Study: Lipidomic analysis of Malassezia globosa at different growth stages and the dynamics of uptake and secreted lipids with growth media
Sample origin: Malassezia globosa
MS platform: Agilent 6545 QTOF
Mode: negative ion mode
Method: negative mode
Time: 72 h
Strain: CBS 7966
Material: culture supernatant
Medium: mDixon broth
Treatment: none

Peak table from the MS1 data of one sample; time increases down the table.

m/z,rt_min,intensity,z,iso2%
502.324,27.18,1.0e3,-,-
247.061,27.19,1.4e3,-,-
475.307,27.19,1.3e3,-,-
114.936,27.20,2.1e3,-,-
177.001,27.20,1.3e3,-,-
805.987,27.20,1.0e3,-,-
533.329,27.22,9.6e2,-,-
533.323,27.24,1.1e3,-,-
107.025,27.24,1.0e3,-,-
128.001,27.24,9.4e2,-,-
192.015,27.26,1.5e3,-,-
191.016,27.26,1.2e3,-,-
201.022,27.27,1.3e3,-,-
186.007,27.27,1.9e3,-,-
218.031,27.28,1.2e3,-,-
247.026,27.28,1.1e3,-,-
128.999,27.28,1.1e3,-,-
129.021,27.29,1.7e3,-,-
248.971,27.29,1.1e3,-,-
147.009,27.30,1.9e3,-,-
174.007,27.31,2.2e3,-,-
190.019,27.31,1.2e3,-,-
176.004,27.31,9.5e2,-,-
160.008,27.32,2.2e3,-,-
232.013,27.32,1.5e3,-,-
194.011,27.32,1.0e3,-,-
109.009,27.32,9.8e2,-,-
234.027,27.33,1.1e3,-,-
187.004,27.33,1.9e3,-,-
247.024,27.33,1.1e3,-,-
107.013,27.34,1.4e3,-,-
152.020,27.34,9.0e2,-,-
119.025,27.34,9.0e2,-,-
151.000,27.35,1.5e3,-,-
173.011,27.35,9.6e2,-,-
174.024,27.36,1.3e3,-,-
139.007,27.36,9.9e2,-,-
206.013,27.36,1.5e3,-,-
112.007,27.37,1.4e3,-,-
197.023,27.37,1.0e3,-,-
235.025,27.37,9.6e2,-,-
193.012,27.38,1.8e3,-,-
248.024,27.39,1.9e3,-,-
156.014,27.41,1.3e3,-,-
220.027,27.42,2.1e3,-,-
195.007,27.42,1.1e3,-,-
148.008,27.44,2.3e3,-,-
175.022,27.45,1.6e3,-,-
207.010,27.47,2.3e3,-,-
264.034,27.47,9.4e2,-,-
150.004,27.48,9.0e2,-,-
217.035,27.50,9.1e2,-,-
116.932,27.52,1.2e3,-,-
109.008,27.52,1.0e3,-,-
206.014,27.53,1.6e3,-,-
186.007,27.54,1.3e3,-,-
176.020,27.55,2.0e3,-,-
223.020,27.55,1.7e3,-,-
249.021,27.55,1.3e3,-,-
146.012,27.57,1.5e3,-,-
119.025,27.58,1.0e3,-,-
248.024,27.61,1.6e3,-,-
116.929,27.63,1.2e3,-,-
223.023,27.65,1.6e3,-,-
219.030,27.67,1.7e3,-,-
165.042,27.67,1.5e3,-,-
247.025,27.67,1.0e3,-,-
214.832,27.69,1.4e3,-,-
207.010,27.69,1.2e3,-,-
223.026,27.70,1.1e3,-,-
127.897,27.70,1.2e3,-,-
146.908,27.71,9.4e2,-,-
179.013,27.72,2.1e3,-,-
181.010,27.75,1.3e3,-,-
150.023,27.76,1.1e3,-,-
127.897,27.77,1.3e3,-,-
255.233,27.78,1.1e3,-,-
157.016,27.79,1.3e3,-,-
157.872,27.79,9.8e2,-,-
239.060,27.80,1.7e3,-,-
223.020,27.82,1.4e3,-,-
193.012,27.84,1.3e3,-,-
110.006,27.84,9.0e2,-,-
194.010,27.85,9.3e2,-,-
223.023,27.86,1.4e3,-,-
116.026,27.91,1.5e3,-,-
155.874,27.92,1.4e3,-,-
168.906,27.92,9.2e2,-,-
221.025,27.93,1.7e3,-,-
154.015,27.99,1.5e3,-,-
134.877,28.00,1.0e3,-,-
197.023,28.02,9.6e2,-,-
180.923,28.04,1.1e3,-,-
284.269,28.06,1.1e3,-,-
196.027,28.07,9.2e2,-,-
104.997,28.08,1.8e3,-,-
223.028,28.08,9.1e2,-,-
221.800,28.08,2.0e3,-,-
104.001,28.08,1.3e3,-,-
202.019,28.09,1.2e3,-,-
